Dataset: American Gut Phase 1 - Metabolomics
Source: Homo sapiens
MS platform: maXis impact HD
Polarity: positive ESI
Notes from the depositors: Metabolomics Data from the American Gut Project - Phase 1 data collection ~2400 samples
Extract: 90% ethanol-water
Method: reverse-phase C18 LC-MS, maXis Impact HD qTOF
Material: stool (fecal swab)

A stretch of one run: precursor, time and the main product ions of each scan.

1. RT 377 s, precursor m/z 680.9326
680.9326,100; 133.0855,36; 678.4562,28; 177.1100,23; 89.0590,19; 678.9542,18; 672.4175,11; 221.1390,11; 291.2297,10; 247.2060,9; 672.9186,8; 199.1246,7; 243.1506,6; 175.0945,6; 669.9394,5; 147.0788,5; 265.1656,5; 188.1017,5; 131.0697,5; 407.2023,5; 670.9376,5; 673.4128,5

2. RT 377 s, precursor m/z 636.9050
636.9050,100; 89.0578,37; 133.0852,30; 177.1110,29; 291.2302,23; 121.0629,17; 628.8948,16; 221.1377,16; 247.2037,15; 628.3933,14; 634.4317,13; 243.1514,11; 629.3936,10; 634.9288,10; 199.1261,9; 131.0672,9; 451.2336,8; 265.1637,8; 625.9163,7; 87.0446,7; 227.2011,7; 355.2309,6

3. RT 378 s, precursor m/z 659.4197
659.4195,100; 133.0848,67; 89.0584,58; 177.1114,33; 247.2037,32; 656.4484,29; 650.9103,26; 656.9443,25; 227.1975,23; 291.2295,22; 650.4019,19; 121.0637,18; 657.4454,15; 166.0867,14; 648.4449,13; 221.1384,12; 175.0922,12; 165.0922,11; 254.1443,11; 199.1261,11; 648.9266,9; 287.1419,9

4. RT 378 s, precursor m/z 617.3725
617.3721,100; 614.8934,27; 615.3942,26; 89.0584,14; 133.0843,13; 227.1981,13; 177.1087,9; 606.8796,7; 606.3793,6; 540.0125,6; 221.1366,6; 614.4428,5; 121.0646,4; 247.2055,4; 127.1459,4; 335.2574,4; 85.0990,4; 615.0338,4; 243.1508,4; 455.9932,4; 199.1246,4; 558.0155,4

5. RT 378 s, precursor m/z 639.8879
639.8864,100; 636.9047,47; 637.4091,41; 133.0844,26; 89.0581,21; 637.9106,16; 221.1368,15; 177.1118,12; 628.3965,12; 247.2047,11; 637.3506,10; 227.1978,10; 628.9015,9; 291.2340,8; 579.3193,7; 333.2144,6; 85.0997,6; 121.0656,6; 243.1508,5; 459.2676,5; 580.3090,5; 519.2929,5

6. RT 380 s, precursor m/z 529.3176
529.3184,100; 133.0850,20; 227.1970,18; 526.8384,17; 527.3341,14; 89.0579,13; 177.1104,12; 518.3204,11; 518.8314,11; 455.2552,8; 291.2322,7; 85.0994,7; 199.1243,7; 121.0636,6; 165.0889,6; 188.1059,6; 221.1362,5; 247.2039,5; 166.0879,5; 455.7564,5; 243.1488,4; 292.2355,4

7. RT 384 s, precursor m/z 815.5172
815.5141,100; 811.5593,3; 87.0424,3; 812.5725,3; 812.4136,3; 811.4547,3; 375.2039,3; 812.5078,2; 89.0578,2; 511.3043,2; 729.3918,2; 812.0095,2; 751.3904,2; 571.3201,2; 262.2209,2; 177.1093,2; 271.1579,2; 567.2917,2; 331.1710,2; 305.2488,1; 171.0645,1; 273.1348,1

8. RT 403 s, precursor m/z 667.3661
667.3695,100; 665.3848,31; 664.4655,24; 607.3396,21; 548.3242,12; 547.3167,12; 177.1100,9; 606.3599,9; 663.4678,7; 608.3437,6; 124.0811,6; 427.2804,5; 488.3086,5; 545.3429,4; 339.1396,4; 133.0813,4; 664.3675,4; 287.3542,4; 487.3175,4; 190.1080,4; 664.9141,4; 347.7462,4

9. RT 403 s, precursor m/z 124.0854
124.0853,100; 83.0633,3

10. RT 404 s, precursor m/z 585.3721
585.3758,100; 582.3325,31; 583.3922,24; 133.0852,18; 583.3411,14; 89.0568,12; 522.3118,12; 582.9086,11; 177.1080,9; 188.1025,7; 574.4051,6; 574.8731,5; 574.3818,5; 199.1259,4; 221.1395,4; 91.0735,4; 271.1525,4; 289.1602,4; 582.8596,4; 462.2868,3; 523.3134,3; 109.1045,3

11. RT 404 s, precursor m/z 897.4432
897.4490,100; 837.4274,18; 895.4750,18; 895.5942,14; 777.4052,10; 717.3848,8; 893.5760,6; 838.4407,6; 537.3271,6; 894.5490,6; 778.4137,5; 835.4457,5; 893.4504,5; 597.3314,5; 718.4053,5; 655.3770,4; 893.4985,4; 895.3102,4; 839.4498,4; 335.2718,4; 810.3874,4; 146.1040,3

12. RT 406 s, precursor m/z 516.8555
508.3383,100; 133.0827,89; 89.0590,69; 508.8463,48; 516.8599,42; 221.1372,40; 177.1129,38; 505.8596,35; 210.1128,35; 144.0749,28; 417.2382,26; 188.1037,23; 232.1285,20; 276.1532,20; 166.0893,19; 85.0990,17; 301.2187,16; 279.2005,15; 97.0998,14; 408.8347,13; 265.1627,13; 414.7663,13

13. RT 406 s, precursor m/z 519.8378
519.8354,100; 89.0580,31; 133.0833,27; 516.8563,12; 177.1093,12; 417.2433,11; 508.3409,9; 166.0889,9; 517.3613,9; 85.1010,6; 188.1043,6; 144.0741,6; 508.8508,6; 183.2068,6; 199.1212,6; 233.1704,5; 210.1173,5; 99.1151,5; 117.0899,4; 155.0960,4; 279.2041,4; 80.0525,4

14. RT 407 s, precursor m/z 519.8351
519.8353,100; 133.0854,23; 89.0568,18; 517.3661,15; 166.0889,15; 177.1137,14; 188.1014,14; 508.3416,12; 508.8404,10; 254.1435,8; 333.1864,7; 97.1009,7; 377.2159,6; 210.1159,6; 265.1638,6; 144.0779,5; 417.2381,5; 516.8613,5; 117.0900,5; 345.2571,4; 301.2179,4; 85.0989,4

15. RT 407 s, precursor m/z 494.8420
89.0589,100; 486.3282,96; 133.0850,94; 188.1023,68; 177.1109,64; 486.8318,55; 395.2249,51; 221.1373,41; 166.0871,35; 85.0997,33; 232.1285,32; 395.7299,31; 254.1419,29; 494.8433,29; 493.3171,26; 375.2484,24; 210.1151,24; 435.2734,23; 183.2128,22; 333.1881,21; 144.0747,20; 271.2665,20

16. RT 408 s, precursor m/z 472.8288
89.0585,100; 133.0847,54; 373.2131,51; 464.3127,45; 188.1036,32; 177.1111,32; 232.1303,26; 144.0751,24; 166.0897,22; 254.1415,22; 210.1153,21; 464.8222,21; 276.1557,17; 183.2091,17; 373.7207,16; 462.3381,14; 85.1008,13; 375.1998,12; 271.2581,11; 117.0897,11; 472.8276,11; 221.1373,11

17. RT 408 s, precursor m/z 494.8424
89.0582,100; 133.0848,61; 486.8340,49; 395.2255,43; 486.3333,39; 395.7255,38; 435.2742,35; 494.8457,35; 254.1417,34; 232.1289,28; 375.2477,27; 493.3027,23; 210.1188,20; 166.0860,17; 199.1238,16; 221.1404,15; 345.2438,14; 384.2394,14; 384.7390,14; 486.2559,14; 85.0986,13; 227.2412,13

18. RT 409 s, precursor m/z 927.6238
927.6258,100; 925.4786,16; 923.6808,8; 924.6739,4; 89.0587,3; 924.5007,3; 745.4131,3; 865.4568,3; 133.0850,2; 923.4884,2; 805.4360,2; 925.6899,2; 686.4034,2; 806.4323,2; 866.4631,2; 626.3771,1; 867.4586,1; 912.3237,1; 685.3878,1; 925.5742,1; 161.1293,1; 134.0885,1

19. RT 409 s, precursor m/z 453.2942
453.2939,100; 89.0577,12; 133.0839,10; 351.1996,9; 177.1103,9; 166.0903,8; 210.1157,6; 254.1400,4; 442.2983,3; 442.8109,3; 85.0995,3; 232.1281,2; 221.1385,2; 146.0941,2; 289.1600,2; 333.1876,2; 144.0734,2; 377.2186,2; 443.3067,2; 188.0977,2; 331.1694,1; 351.6945,1

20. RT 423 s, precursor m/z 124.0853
124.0852,100; 84.0421,5; 106.0275,2; 101.0105,2

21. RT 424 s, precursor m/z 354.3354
331.2995,100; 313.2938,52; 77.0033,38; 332.3082,31; 85.0985,25; 86.0462,19; 205.1640,19; 295.2813,19; 142.9509,18; 101.0399,17; 143.1499,17; 107.0801,16; 336.2846,16; 252.1633,15; 99.0465,15; 121.0637,15; 238.0097,15; 78.0054,14; 131.0476,14; 296.2831,14; 314.1877,14; 283.0968,13

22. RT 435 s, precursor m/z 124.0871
124.0850,100; 106.0735,3

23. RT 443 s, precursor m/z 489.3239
489.3222,100; 133.0844,16; 283.2610,12; 89.0589,9; 177.1094,9; 373.2075,9; 188.1065,8; 478.3317,8; 232.1284,5; 478.8377,5; 166.0886,4; 373.7142,4; 487.3387,4; 85.0990,4; 284.2628,3; 144.0747,3; 155.0989,3; 479.3386,3; 255.2689,3; 102.0680,2; 254.1380,2; 486.8412,2

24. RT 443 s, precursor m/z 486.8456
89.0585,100; 133.0844,97; 478.3270,68; 166.0889,56; 478.8331,52; 283.2637,42; 85.0991,35; 221.1355,31; 254.1388,29; 232.1279,24; 177.1096,23; 265.1648,22; 199.1200,20; 373.2125,18; 217.1055,16; 86.1013,16; 87.0419,15; 124.0778,15; 210.1195,13; 486.8471,13; 128.1536,13; 117.0878,12

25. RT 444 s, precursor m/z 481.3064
481.3082,100; 283.2620,21; 284.2696,10; 89.0618,7; 166.0925,7; 239.2365,4; 371.2318,4; 177.1125,3; 133.0857,3; 479.3999,3; 144.0752,2; 169.1952,2; 117.0881,2; 210.1210,2; 221.1404,2; 373.7207,2; 223.1528,2; 252.1639,2; 353.1918,2; 188.0992,1; 111.1131,1; 118.0909,1

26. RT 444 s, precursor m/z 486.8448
89.0582,100; 478.3358,92; 177.1107,92; 133.0837,87; 373.2129,84; 478.8374,83; 232.1291,76; 276.1533,64; 144.0771,45; 188.1001,38; 210.1157,37; 166.0859,36; 486.8449,30; 155.0918,30; 254.1456,29; 351.2010,28; 362.7223,28; 243.1479,24; 373.6797,22; 373.7184,22; 85.1023,21; 90.0665,18

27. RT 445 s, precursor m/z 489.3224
489.3240,100; 487.3282,14; 133.0832,11; 373.2119,10; 210.1145,8; 478.3325,7; 89.0589,6; 166.0851,6; 373.7164,5; 333.1887,5; 254.1413,4; 232.1260,4; 177.1057,3; 486.8017,3; 144.0768,3; 383.3131,3; 231.0274,3; 457.3017,2; 283.2004,2; 421.2766,2; 377.1997,2; 276.1558,2

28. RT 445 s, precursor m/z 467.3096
467.3101,100; 89.0580,8; 133.0834,7; 456.3133,6; 351.1971,5; 177.1109,5; 166.0897,3; 83.0836,3; 232.1221,2; 127.1446,2; 254.1390,2; 457.3191,2; 188.0695,2; 351.7014,2; 210.1146,2; 131.0684,2; 177.0924,2; 283.2604,2; 456.8124,2; 421.2476,1; 111.1155,1; 465.3386,1

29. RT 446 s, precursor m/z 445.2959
445.2958,100; 133.0849,14; 89.0590,12; 166.0895,8; 177.1103,7; 85.0999,7; 155.0965,6; 443.3396,5; 330.1854,4; 283.2650,4; 168.1022,4; 102.0686,3; 199.1220,3; 443.2985,3; 399.2441,3; 124.0789,3; 265.1640,3; 329.1814,2; 90.0641,2; 442.8093,2; 186.1164,2; 383.1921,2

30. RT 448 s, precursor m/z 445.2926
445.2962,100; 443.3411,24; 133.0825,18; 170.1268,16; 85.1052,14; 134.9976,13; 203.1819,13; 80.0522,12; 254.1533,12; 165.0867,10; 442.3508,10; 87.0459,10; 175.0956,9; 89.0520,8; 125.1323,8; 199.1224,8; 405.3665,8; 429.2854,8; 222.1649,7; 428.3622,7; 223.1993,7; 149.0934,6

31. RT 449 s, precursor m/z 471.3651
471.3642,100; 469.3122,26; 205.0943,17; 182.0794,16; 188.0697,12; 159.0897,10; 147.0630,10; 309.2793,8; 146.0611,6; 283.2616,6; 350.8025,6; 395.7633,5; 408.8922,5; 210.0641,5; 335.2950,5; 117.0905,4; 136.0721,4; 217.9561,4; 316.2243,4; 469.2207,4; 194.0454,4; 109.1016,4

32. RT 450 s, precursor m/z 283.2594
281.3098,100; 177.1585,91; 101.0559,86; 135.1177,86; 151.1061,86; 121.0982,63; 214.2524,60; 236.8794,54; 179.1066,49

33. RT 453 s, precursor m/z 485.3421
485.3474,100; 229.0927,5; 164.1482,4; 428.3545,4; 261.2073,3; 163.1362,3; 483.4033,3; 162.9015,2; 482.4033,2; 339.2905,2; 389.2524,2; 428.3165,2; 167.0532,2; 283.2461,2; 423.3750,2

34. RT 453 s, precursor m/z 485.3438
485.3457,100; 221.1990,4; 425.8157,3; 177.1107,3; 166.1344,2; 462.8776,2; 427.3009,2; 321.2299,2; 363.3270,2; 155.1821,2; 401.7704,2; 469.4116,2; 391.7079,2; 465.1642,2; 155.0020,1; 179.1135,1; 237.0745,1; 427.3432,1; 483.3605,1; 335.1163,1; 483.2878,1; 233.9893,1

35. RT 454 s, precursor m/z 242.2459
242.2456,100; 95.0820,6; 84.0772,5; 96.0873,4; 97.0996,4; 83.0852,4

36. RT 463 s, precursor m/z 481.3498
481.3440,100; 464.2930,7; 141.0722,6; 463.4117,5; 223.1702,5; 239.1504,5; 94.0624,5; 384.9983,4; 385.0720,4; 390.2120,4; 177.1039,4; 207.0863,4; 258.7500,4; 297.1041,4; 284.0239,4; 441.3563,4; 162.0532,3; 214.0578,3; 261.2220,3; 450.3570,3; 312.3032,3; 479.3035,3

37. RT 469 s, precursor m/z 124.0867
124.0858,100; 83.0608,3

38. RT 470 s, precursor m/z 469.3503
469.3466,100; 188.0661,13; 335.2552,10; 439.0001,8; 179.1278,8; 235.2084,8; 299.2700,7; 466.2585,7; 274.0479,6; 367.7116,6; 385.1593,6; 467.8419,6; 141.0059,6; 151.1110,6; 205.0952,6; 243.2919,6; 348.2919,6; 467.3137,6; 217.9635,6; 467.5316,6; 289.1632,5; 349.3106,5

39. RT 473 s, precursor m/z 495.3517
311.2938,100; 133.0833,39; 312.2941,36; 177.1090,18; 89.0584,10; 267.2674,7; 87.0425,7; 297.2926,6; 155.0932,6; 298.2816,5; 441.2806,5; 85.1044,5; 205.1179,5; 309.2129,5; 356.7030,5; 124.0758,4; 493.3636,4; 353.2316,4; 231.9318,4; 91.0761,3; 80.0534,3; 387.2377,3

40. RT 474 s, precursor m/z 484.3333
311.2927,100; 481.2707,19; 312.2950,18; 125.0281,12; 177.1112,12; 386.2567,11; 217.1208,10; 115.1121,10; 220.1361,10; 272.2024,10; 210.1129,10; 333.1810,9; 138.9984,9; 254.1321,9; 83.0835,9; 441.3777,9; 231.1896,8; 284.1514,8; 303.3025,8; 343.9863,8; 471.2763,8; 481.8064,8

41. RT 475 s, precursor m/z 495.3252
495.3227,100; 311.2929,39; 312.2964,9; 89.0582,8; 177.1109,7; 133.0844,6; 351.2013,2; 102.0653,2; 155.0989,1; 81.0691,1; 312.2406,1

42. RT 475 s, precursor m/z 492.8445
311.2925,100; 312.3021,23; 133.0838,12; 134.0882,8; 89.0585,8; 272.1973,7; 297.2755,6; 491.3265,6; 267.2692,5; 477.7495,5; 287.1758,5; 472.7321,5; 97.1006,4; 87.0470,4; 276.0831,4; 188.0984,4; 487.4076,4; 124.0796,4; 231.2062,4; 437.2345,4; 439.3413,3; 476.7353,3

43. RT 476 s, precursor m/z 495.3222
495.3221,100; 311.2944,24; 312.2976,9; 89.0583,6; 177.1159,3; 133.0836,3; 87.0437,2; 117.0877,1; 85.1003,1; 221.1364,1; 199.1204,1; 484.3367,1; 475.4059,1; 492.8393,1; 485.5303,1; 267.2563,1; 453.8987,1; 239.1512,1

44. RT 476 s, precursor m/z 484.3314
311.2935,100; 312.2971,37; 267.2624,10; 133.0847,10; 166.0882,6; 109.1077,6; 111.1148,6; 482.3567,6; 146.0931,5; 377.2112,5; 123.1159,5; 233.1283,4; 131.0695,4; 177.1092,4; 232.1259,4; 351.1998,4; 95.0871,4; 247.0091,4; 397.2362,4; 265.1677,4; 299.7226,4; 452.2337,4

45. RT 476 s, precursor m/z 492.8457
311.2949,100; 89.0581,23; 312.2914,18; 133.0844,11; 443.3749,10; 267.1753,9; 113.1360,8; 176.1176,6; 431.5234,6; 491.2980,6; 412.8182,6; 93.0713,6; 275.7874,6; 111.1159,5; 155.1760,5; 373.2343,5; 85.0678,5; 98.9866,4; 353.2264,4; 375.2078,4; 175.0975,4; 377.2118,4

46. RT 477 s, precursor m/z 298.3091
298.3125,100; 256.2598,69; 257.2637,9; 238.2458,5; 83.0854,5; 111.1091,4; 174.1116,4; 258.2754,3; 207.1097,3; 114.0892,3; 102.0895,3; 280.2955,2; 296.2967,2

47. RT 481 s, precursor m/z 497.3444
497.3460,100; 495.3257,8; 494.5778,3; 495.5840,3; 495.8322,3; 494.2758,3; 116.9943,2; 386.9013,2; 99.0796,2; 191.1811,2; 475.3185,2; 166.0493,2; 220.9791,2; 405.3526,2; 495.0662,2; 163.1457,2; 432.8607,2; 305.6798,2; 111.0505,2; 151.1479,2; 329.2970,1; 398.3802,1

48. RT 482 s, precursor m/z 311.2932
311.2916,100; 85.0993,6; 115.0722,4; 137.1327,3; 151.1502,3; 173.1241,3; 281.7985,3; 202.8517,3; 88.0740,2; 309.3341,2; 219.8708,2

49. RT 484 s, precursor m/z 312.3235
312.3238,100; 88.0732,3; 310.3061,2; 85.0975,1; 170.9860,1; 193.1964,1; 228.1268,1; 83.0823,1; 97.0990,1; 270.2744,1; 123.1144,1; 266.9542,1; 135.1165,1; 252.1074,1; 289.2133,1; 170.1880,1; 249.8291,1; 310.0714,1

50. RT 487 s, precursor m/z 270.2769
270.2797,100; 189.1182,7; 121.1013,6; 85.1009,5; 83.0830,5; 157.1574,3; 241.1300,3

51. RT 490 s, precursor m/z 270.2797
85.0999,100; 113.1315,48; 98.0950,41; 254.2502,41; 231.1116,27; 167.8574,24

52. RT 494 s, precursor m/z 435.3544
98.9832,100; 311.2920,13; 89.0420,5; 213.0019,5; 103.0497,4; 133.0852,4; 416.3822,4; 116.9877,3; 269.1357,3; 285.0864,3; 433.2994,3; 109.0984,3; 309.2038,3

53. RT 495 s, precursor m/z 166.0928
166.0946,100; 124.0848,71; 82.0631,7; 84.0414,6

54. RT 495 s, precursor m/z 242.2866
242.2827,100; 85.1012,10; 181.0797,8; 148.0816,7; 159.0623,7; 225.1550,5; 157.0748,5; 181.9824,5; 83.0829,4; 123.0759,4

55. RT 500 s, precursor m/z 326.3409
326.3373,100; 284.2921,11; 219.2092,10; 89.0585,9; 125.1305,9; 180.0768,8; 310.2996,6; 324.3357,6

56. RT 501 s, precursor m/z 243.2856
243.2840,100; 176.1114,40; 226.1813,34; 181.0480,25

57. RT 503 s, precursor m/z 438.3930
154.1212,100; 438.3928,26; 155.1247,13; 98.9822,9; 116.9925,4

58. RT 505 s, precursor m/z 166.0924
166.0961,100; 124.0854,76; 148.0857,11; 121.0770,6; 124.0579,6; 83.0560,5

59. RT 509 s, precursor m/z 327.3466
284.2945,100; 285.3033,30; 286.2991,18; 327.3468,18; 100.9141,12; 161.0714,11; 89.0637,11; 84.0854,10; 98.1035,10; 284.7137,8; 310.3106,8; 137.1302,7; 311.2778,7; 88.0741,6; 183.0229,6; 200.0780,6; 325.3307,6; 284.2582,5; 186.1867,5

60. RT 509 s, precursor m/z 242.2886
242.2856,100; 85.1002,12; 119.0827,9; 139.0737,8; 161.0094,8; 197.0592,5

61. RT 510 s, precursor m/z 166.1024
124.0845,100; 148.0883,13; 160.8129,8; 125.0701,7; 98.0562,7

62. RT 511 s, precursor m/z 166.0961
166.0971,100; 124.0852,81; 149.0672,8; 125.1032,6; 148.0874,4; 121.0761,3; 82.0255,3; 123.0745,3

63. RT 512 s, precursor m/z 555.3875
555.3912,100; 553.3391,14; 85.1007,9; 407.0261,7; 282.2740,7; 157.1256,7; 472.7057,7; 553.5280,7; 115.0531,6; 123.0821,6; 337.7209,5; 553.4061,5; 98.0715,5; 173.1509,5; 437.2137,5; 396.8244,5; 434.3297,5; 125.1296,4; 236.1648,4; 296.2674,4; 299.2979,4; 328.2862,4
